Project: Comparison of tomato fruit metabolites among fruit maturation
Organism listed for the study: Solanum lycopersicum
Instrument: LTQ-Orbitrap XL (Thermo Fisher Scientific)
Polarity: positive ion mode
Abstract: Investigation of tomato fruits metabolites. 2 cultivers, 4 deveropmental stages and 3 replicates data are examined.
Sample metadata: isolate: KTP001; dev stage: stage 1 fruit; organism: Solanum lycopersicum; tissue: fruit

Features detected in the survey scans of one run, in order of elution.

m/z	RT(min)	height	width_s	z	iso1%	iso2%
540.612	59.52	4.6e4	33	-	-	-
327.097	59.55	5.3e4	8	-	-	-
535.271	59.55	3.2e4	39	-	-	-
479.394	59.57	8.1e4	57	-	-	-
611.473	59.66	4.3e4	56	1	32	-
818.914	59.66	3.7e4	14	-	-	-
540.947	59.66	3.5e4	26	-	-	-
498.427	59.69	3.8e4	21	-	-	-
453.398	59.72	1.7e5	62	-	-	-
239.149	59.75	9.3e4	63	-	-	-
235.176	59.78	5.8e4	20	-	-	-
523.420	59.78	5.4e4	62	-	-	-
567.447	59.78	5.0e4	59	1	34	-
578.062	59.78	3.2e4	34	-	-	-
327.093	59.81	6.0e4	13	-	-	-
577.888	59.81	3.4e4	10	-	-	-
195.123	59.84	1.2e5	65	-	-	-
212.092	59.84	6.1e4	1215	-	-	-
436.400	59.84	3.5e4	59	-	-	-
327.109	59.90	4.6e4	27	-	-	-
327.116	59.95	5.0e4	24	-	-	-
327.201	59.95	4.3e4	66	-	-	-
254.102	59.98	6.8e4	766	-	-	-
578.130	60.08	3.8e4	18	-	-	-
578.064	60.08	3.1e4	24	-	-	-
327.129	60.17	5.8e4	9	-	-	-
578.155	60.17	3.4e4	53	-	-	-
199.203	60.20	6.1e4	38	-	-	-
436.371	60.20	4.5e4	30	-	-	-
578.235	60.20	3.4e4	16	-	-	-
329.196	60.20	3.1e4	9	-	-	-
199.200	60.20	3.0e4	13	-	-	-
435.368	60.32	1.7e5	58	-	-	-
327.107	60.35	5.6e4	13	-	-	-
235.176	60.38	5.5e4	19	-	-	-
235.184	60.42	9.0e4	21	-	-	-
199.180	60.42	4.7e4	83	-	-	-
102.093	60.42	3.9e4	11	-	-	-
235.169	60.42	3.7e4	17	-	-	-
348.319	60.42	3.5e4	36	-	-	-
378.044	60.42	3.4e4	19	-	-	-
392.373	60.48	4.2e4	60	1	25	-
151.097	60.51	1.7e5	65	-	-	-
392.345	60.51	8.4e4	61	-	-	-
199.204	60.51	7.5e4	33	-	-	-
578.000	60.51	3.6e4	23	-	-	-
327.122	60.55	6.1e4	16	-	-	-
578.255	60.55	3.7e4	12	-	-	-
578.181	60.55	3.6e4	18	-	-	-
236.092	60.55	3.5e4	255	-	-	-
347.316	60.61	1.8e5	58	-	-	-
364.342	60.64	1.4e5	60	1	26	-
327.129	60.71	4.2e4	12	-	-	-
577.917	60.71	3.7e4	8	-	-	-
303.289	60.74	4.0e4	29	-	-	-
577.982	60.74	2.9e4	37	-	-	-
145.050	60.81	1.5e5	629	-	-	-
327.123	60.84	5.3e4	19	-	-	-
577.893	60.84	3.5e4	13	-	-	-
107.070	60.90	6.2e4	64	-	-	-
235.174	60.90	5.5e4	24	-	-	-
327.132	60.99	4.3e4	11	-	-	-
577.875	61.04	4.2e4	10	-	-	-
578.011	61.04	4.1e4	10	-	-	-
121.101	61.04	3.9e4	127	-	-	-
577.947	61.04	3.9e4	13	-	-	-
135.117	61.04	3.3e4	26	-	-	-
282.284	61.07	7.4e4	10	-	-	-
235.185	61.07	7.3e4	49	-	-	-
390.313	61.07	3.0e4	33	-	-	-
282.270	61.12	6.1e4	16	-	-	-
563.551	61.12	4.9e4	19	1	44	-
190.078	61.12	3.2e4	44	-	-	-
190.040	61.12	3.1e4	49	-	-	-
577.790	61.12	3.0e4	13	-	-	-
327.104	61.15	4.9e4	5	-	-	-
577.974	61.15	3.8e4	8	-	-	-
190.054	61.15	3.3e4	46	-	-	-
282.267	61.15	3.2e4	18	-	-	-
247.242	61.17	1.9e5	21	-	-	-
199.205	61.17	5.6e4	16	-	-	-
327.109	61.17	4.2e4	24	-	-	-
149.133	61.17	3.3e4	16	-	-	-
282.290	61.17	3.2e4	24	-	-	-
181.130	61.17	3.1e4	13	-	-	-
163.060	61.17	2.9e4	13	-	-	-
190.062	61.20	3.3e4	49	-	-	-
577.857	61.20	3.3e4	11	-	-	-
190.070	61.20	3.2e4	44	-	-	-
282.263	61.22	3.4e4	16	-	-	-
382.204	61.22	3.2e4	22	-	-	-
282.293	61.22	3.0e4	16	-	-	-
248.245	61.25	3.5e4	19	-	-	-
282.284	61.28	1.0e5	6	-	-	-
282.274	61.28	7.3e4	10	1	23	-
199.205	61.28	5.6e4	18	-	-	-
327.128	61.28	4.2e4	11	-	-	-
190.051	61.28	3.7e4	42	-	-	-
190.058	61.28	3.6e4	42	-	-	-
190.047	61.28	3.4e4	47	-	-	-
190.066	61.28	3.3e4	44	-	-	-
190.074	61.28	3.3e4	42	-	-	-
235.176	61.30	5.5e4	29	-	-	-
199.180	61.33	4.2e4	71	-	-	-
578.077	61.38	3.8e4	8	-	-	-
578.110	61.38	2.9e4	19	-	-	-
204.087	61.41	5.4e4	1282	-	-	-
352.321	61.44	3.7e4	40	-	-	-
577.898	61.44	3.0e4	37	-	-	-
780.554	61.56	9.9e4	146	-	-	-
327.101	61.63	4.7e4	10	-	-	-
327.108	61.69	4.3e4	16	-	-	-
577.931	61.69	3.2e4	36	-	-	-
577.876	61.73	3.0e4	16	-	-	-
545.944	61.73	2.9e4	33	3	50	-
781.557	61.76	4.7e4	117	1	21	-
235.187	61.79	4.7e4	31	-	-	-
578.018	61.79	2.9e4	14	-	-	-
347.316	61.82	9.8e4	35	1	19	-
327.124	61.82	3.5e4	19	-	-	-
235.176	61.86	6.5e4	23	-	-	-
372.347	61.86	5.4e4	23	-	-	-
327.136	61.89	3.9e4	15	-	-	-
327.119	61.92	5.2e4	38	-	-	-
578.170	61.92	3.5e4	15	-	-	-
307.991	61.92	3.4e4	25	-	-	-
270.279	62.02	5.8e4	17	-	-	-
327.130	62.02	5.1e4	12	-	-	-
378.044	62.02	3.5e4	10	-	-	-
578.136	62.02	3.3e4	17	-	-	-
199.204	62.14	5.7e4	62	-	-	-
327.113	62.14	4.5e4	25	-	-	-
199.207	62.24	5.4e4	11	-	-	-
466.374	62.24	3.5e4	25	-	-	-
577.881	62.27	3.0e4	15	-	-	-
578.052	62.30	3.4e4	26	-	-	-
577.954	62.30	3.2e4	13	-	-	-
578.183	62.33	3.3e4	40	-	-	-
235.175	62.36	7.0e4	8	-	-	-
199.201	62.39	5.1e4	25	-	-	-
811.919	62.43	3.0e4	36	-	-	-
577.947	62.52	3.4e4	16	-	-	-
577.968	62.56	2.9e4	14	-	-	-
327.133	62.59	4.4e4	19	-	-	-
327.109	62.65	3.6e4	14	-	-	-
578.228	62.65	3.5e4	23	-	-	-
422.348	62.65	3.5e4	37	1	25	-
578.117	62.65	2.9e4	41	-	-	-
327.114	62.72	4.2e4	14	-	-	-
199.204	62.75	6.5e4	16	-	-	-
327.121	62.75	5.8e4	16	-	-	-
235.176	62.75	5.5e4	31	-	-	-
578.425	62.82	3.1e4	6	-	-	-
578.374	62.88	3.2e4	23	-	-	-
327.129	62.91	5.3e4	16	-	-	-
313.992	62.91	3.5e4	17	-	-	-
578.252	62.91	3.2e4	29	-	-	-
578.463	62.91	2.9e4	16	-	-	-
327.139	62.98	4.3e4	21	-	-	-
235.170	62.98	3.0e4	76	-	-	-
283.154	63.01	3.6e4	83	-	-	-
534.937	63.04	5.5e4	19	-	-	-
354.337	63.07	1.1e5	19	1	22	-
336.326	63.07	2.9e4	25	-	-	-
199.205	63.17	5.6e4	25	-	-	-
578.030	63.17	3.7e4	12	-	-	-
578.048	63.17	3.2e4	16	-	-	-
235.184	63.30	1.2e5	54	-	-	-
378.044	63.30	4.2e4	91	-	-	-
199.202	63.33	5.1e4	12	-	-	-
199.203	63.43	5.6e4	10	-	-	-
327.114	63.43	4.7e4	12	-	-	-
578.199	63.43	3.5e4	49	-	-	-
235.175	63.46	8.0e4	29	-	-	-
540.612	63.50	5.1e4	31	-	-	-
818.412	63.50	3.9e4	12	-	-	-
327.110	63.50	3.1e4	25	-	-	-
578.089	63.56	3.3e4	16	-	-	-
578.163	63.56	3.0e4	6	-	-	-
235.189	63.62	3.3e4	83	-	-	-
171.102	63.72	3.2e4	39	-	-	-
309.988	63.75	2.9e4	23	-	-	-
199.197	63.79	3.8e4	19	-	-	-
231.106	63.79	3.3e4	17	-	-	-
235.175	63.88	5.2e4	39	-	-	-
235.175	63.88	5.0e4	23	-	-	-
327.136	63.88	4.6e4	18	-	-	-
540.947	63.95	4.5e4	25	-	-	-
199.204	64.05	5.5e4	20	-	-	-
327.120	64.08	3.3e4	12	-	-	-
235.187	64.21	4.7e4	12	-	-	-
577.958	64.21	3.6e4	33	-	-	-
199.202	64.24	5.3e4	19	-	-	-
327.101	64.24	3.6e4	10	-	-	-
327.119	64.34	4.4e4	10	-	-	-
577.910	64.34	3.0e4	15	-	-	-
199.204	64.37	5.1e4	27	-	-	-
577.924	64.37	2.9e4	70	-	-	-
327.114	64.40	5.1e4	17	-	-	-
577.948	64.40	3.2e4	19	-	-	-
282.222	64.40	3.0e4	76	-	-	-
199.206	64.43	4.1e4	10	-	-	-
199.201	64.53	5.0e4	23	-	-	-
235.175	64.56	5.5e4	16	-	-	-
577.988	64.60	3.3e4	27	-	-	-
578.056	64.66	3.5e4	29	-	-	-
327.117	64.76	3.8e4	17	-	-	-
199.197	64.82	5.9e4	12	-	-	-
327.109	64.82	4.4e4	14	-	-	-
811.919	64.85	3.2e4	23	-	-	-
235.175	64.98	4.0e4	27	-	-	-
577.856	65.02	3.1e4	35	-	-	-
577.870	65.02	3.0e4	27	-	-	-
327.089	65.11	5.1e4	15	-	-	-
199.180	65.14	3.9e4	49	-	-	-
235.174	65.21	5.2e4	19	-	-	-
327.078	65.21	3.4e4	18	-	-	-
577.968	65.24	3.5e4	12	-	-	-
199.202	65.31	5.9e4	37	-	-	-
480.389	65.31	3.2e4	33	-	-	-
577.954	65.31	3.2e4	16	-	-	-
371.101	65.37	7.8e4	18	-	-	-
554.176	65.37	5.4e4	14	1	26	28
327.097	65.37	3.7e4	12	-	-	-
578.056	65.44	3.2e4	31	-	-	-
578.077	65.44	3.1e4	20	-	-	-
235.176	65.54	7.1e4	37	-	-	-
309.988	65.60	3.0e4	39	-	-	-
578.032	65.60	2.9e4	10	-	-	-
199.199	65.66	5.2e4	14	-	-	-
235.174	65.66	5.0e4	19	-	-	-
578.180	65.70	3.2e4	16	-	-	-
534.937	65.76	4.3e4	41	-	-	-
577.937	65.86	3.5e4	14	-	-	-
199.197	65.92	4.4e4	29	-	-	-
327.108	65.92	4.2e4	23	-	-	-
535.271	65.92	3.6e4	29	-	-	-
199.199	65.99	4.8e4	19	-	-	-
199.180	65.99	3.8e4	88	-	-	-
235.188	66.12	3.5e4	10	-	-	-
327.117	66.18	3.9e4	25	-	-	-
578.214	66.35	4.4e4	10	-	-	-
235.177	66.38	7.0e4	53	-	-	-
199.200	66.38	5.7e4	29	-	-	-
327.110	66.38	4.0e4	27	-	-	-
327.101	66.44	3.5e4	16	-	-	-
327.108	66.64	4.8e4	8	-	-	-
577.905	66.64	4.4e4	21	-	-	-
199.199	66.67	6.8e4	19	-	-	-
578.026	66.67	5.4e4	10	-	-	-
325.201	66.67	3.6e4	41	-	-	-
578.093	66.67	3.1e4	29	-	-	-
353.341	66.74	3.3e4	23	-	-	-
235.185	66.86	8.0e4	15	-	-	-
327.112	66.86	3.9e4	19	-	-	-
195.088	66.90	1.0e5	74	-	-	-
199.200	66.90	5.1e4	12	-	-	-
577.935	66.90	3.2e4	23	-	-	-
327.125	67.03	4.2e4	19	-	-	-
199.204	67.06	4.7e4	10	-	-	-
577.874	67.09	3.4e4	21	-	-	-
577.907	67.09	3.0e4	18	-	-	-
338.342	67.48	6.1e4	35	-	-	-
384.347	67.48	5.7e4	29	1	21	-
327.116	67.48	4.5e4	41	-	-	-
577.977	67.51	3.0e4	16	-	-	-
199.201	67.54	5.8e4	49	-	-	-
327.098	67.58	5.1e4	25	-	-	-
235.176	67.64	6.2e4	33	-	-	-
235.187	67.64	5.5e4	39	-	-	-
235.177	67.67	7.4e4	27	-	-	-
578.187	67.74	3.0e4	33	-	-	-
310.310	67.77	6.2e4	21	1	20	-
235.169	67.77	3.1e4	16	-	-	-
199.200	67.87	5.3e4	19	-	-	-
195.088	68.00	8.3e4	10	-	-	-
578.244	68.00	4.3e4	14	-	-	-
327.116	68.03	5.4e4	14	-	-	-
578.060	68.06	3.0e4	17	-	-	-
199.201	68.19	6.8e4	15	-	-	-
327.122	68.19	5.5e4	8	-	-	-
235.185	68.22	5.6e4	31	-	-	-
199.203	68.26	5.6e4	12	-	-	-
578.083	68.35	3.1e4	21	-	-	-
578.182	68.35	3.0e4	21	-	-	-
199.180	68.38	4.0e4	124	-	-	-
578.321	68.48	2.9e4	29	-	-	-
327.079	68.52	5.2e4	23	-	-	-
578.101	68.52	2.9e4	16	-	-	-
578.335	68.55	3.5e4	10	-	-	-
578.272	68.55	3.1e4	27	-	-	-
327.071	68.58	3.7e4	23	-	-	-
199.198	68.61	4.0e4	8	-	-	-
235.176	68.68	4.3e4	8	-	-	-
235.173	68.84	4.0e4	18	-	-	-
111.020	68.84	3.9e4	83	-	-	-
235.176	68.87	1.1e5	12	-	-	-
195.088	68.87	9.4e4	188	-	-	-
235.184	68.87	9.1e4	21	-	-	-
199.198	68.87	5.0e4	18	-	-	-
248.113	68.87	5.0e4	41	-	-	-
235.176	68.97	9.1e4	21	-	-	-
327.092	68.97	3.7e4	8	-	-	-
577.936	68.97	2.9e4	31	-	-	-
577.995	69.00	2.9e4	41	-	-	-
327.107	69.10	4.0e4	12	-	-	-
578.250	69.10	4.0e4	17	-	-	-
578.161	69.10	3.8e4	12	-	-	-
578.128	69.10	3.0e4	29	-	-	-
578.222	69.10	3.0e4	17	-	-	-
311.185	69.10	2.9e4	33	-	-	-
327.112	69.13	3.7e4	12	-	-	-
130.050	69.20	2.0e5	463	-	-	-
577.893	69.20	3.1e4	43	-	-	-
199.200	69.26	6.0e4	8	-	-	-
336.202	69.26	3.5e4	161	-	-	-
577.878	69.26	3.1e4	43	-	-	-
578.006	69.26	2.9e4	31	-	-	-
327.101	69.33	4.6e4	35	-	-	-
327.091	69.39	4.6e4	12	-	-	-
235.187	69.39	3.9e4	12	-	-	-
219.076	69.39	3.0e4	21	-	-	-
327.086	69.45	3.0e4	17	-	-	-
199.189	69.49	4.7e4	12	-	-	-
235.176	69.58	5.2e4	21	-	-	-
578.027	69.62	3.6e4	14	-	-	-
199.180	69.62	3.3e4	87	-	-	-
235.177	69.71	7.6e4	21	-	-	-
199.199	69.74	4.0e4	12	-	-	-
327.106	69.84	4.1e4	14	-	-	-
235.185	69.87	1.3e5	8	-	-	-
378.044	69.87	4.4e4	31	-	-	-
327.111	69.91	4.2e4	48	-	-	-
534.937	70.00	5.7e4	37	-	-	-
540.612	70.00	5.6e4	39	3	82	-
199.199	70.04	4.9e4	19	-	-	-
327.114	70.07	3.6e4	21	-	-	-
578.293	70.07	2.9e4	19	-	-	-
327.125	70.10	5.0e4	12	-	-	-
327.119	70.13	4.7e4	21	-	-	-
199.199	70.16	5.2e4	19	-	-	-
235.187	70.33	4.3e4	35	-	-	-
578.176	70.42	3.5e4	35	-	-	-
199.195	70.52	5.7e4	16	-	-	-
578.226	70.52	3.0e4	16	-	-	-
235.176	70.59	6.0e4	19	-	-	-
199.193	70.59	5.6e4	17	-	-	-
327.088	70.68	4.4e4	19	-	-	-
535.271	70.71	4.3e4	12	-	-	-
235.187	70.71	4.0e4	21	-	-	-
578.118	70.75	3.0e4	58	-	-	-
199.194	70.81	4.6e4	15	-	-	-
199.191	70.84	5.7e4	12	-	-	-
327.082	70.84	3.1e4	17	-	-	-
235.173	70.94	2.9e4	15	-	-	-
327.091	71.00	3.8e4	35	-	-	-
578.393	71.07	3.2e4	14	-	-	-
327.101	71.10	3.8e4	8	-	-	-
327.095	71.10	3.5e4	17	-	-	-
199.192	71.13	4.7e4	27	-	-	-
235.174	71.17	4.3e4	17	-	-	-
578.267	71.23	3.1e4	25	-	-	-
628.195	71.29	4.8e4	19	1	50	-
235.175	71.33	8.6e4	8	-	-	-
378.044	71.33	4.2e4	49	-	-	-
327.104	71.36	4.2e4	37	-	-	-
235.176	71.59	7.5e4	10	-	-	-
327.096	71.59	4.4e4	23	-	-	-
235.189	71.59	2.9e4	31	-	-	-
578.231	71.62	3.2e4	18	-	-	-
195.088	71.72	7.4e4	33	-	-	-
199.187	71.94	3.6e4	10	-	-	-
199.190	72.01	5.4e4	58	-	-	-
327.088	72.04	4.6e4	12	-	-	-
578.153	72.07	3.1e4	12	-	-	-
199.191	72.27	4.7e4	19	-	-	-
235.185	72.30	9.7e4	17	-	-	-
327.078	72.33	4.3e4	14	-	-	-
540.612	72.62	7.4e4	31	-	-	-
545.944	72.62	3.1e4	47	-	-	-
199.180	72.72	3.8e4	151	-	-	-
378.044	72.75	3.0e4	35	-	-	-
327.101	72.78	5.3e4	14	-	-	-
578.115	72.78	3.7e4	8	-	-	-
578.091	72.78	3.0e4	8	-	-	-
199.184	72.88	5.0e4	27	-	-	-
371.315	72.98	3.5e4	56	1	37	-
235.176	73.01	8.3e4	23	-	-	-
195.088	73.01	7.2e4	160	-	-	-
199.186	73.04	6.1e4	29	-	-	-
327.116	73.04	5.5e4	27	-	-	-
578.202	73.04	3.3e4	10	-	-	-
199.188	73.24	3.7e4	14	-	-	-
235.189	73.24	3.1e4	25	-	-	-
235.185	73.30	9.3e4	51	1	14	-
235.176	73.30	7.6e4	31	-	-	-
235.173	73.30	4.8e4	12	-	-	-
235.186	73.34	6.3e4	12	1	21	-
199.181	73.34	3.0e4	27	-	-	-
238.071	73.37	4.5e4	746	-	-	-
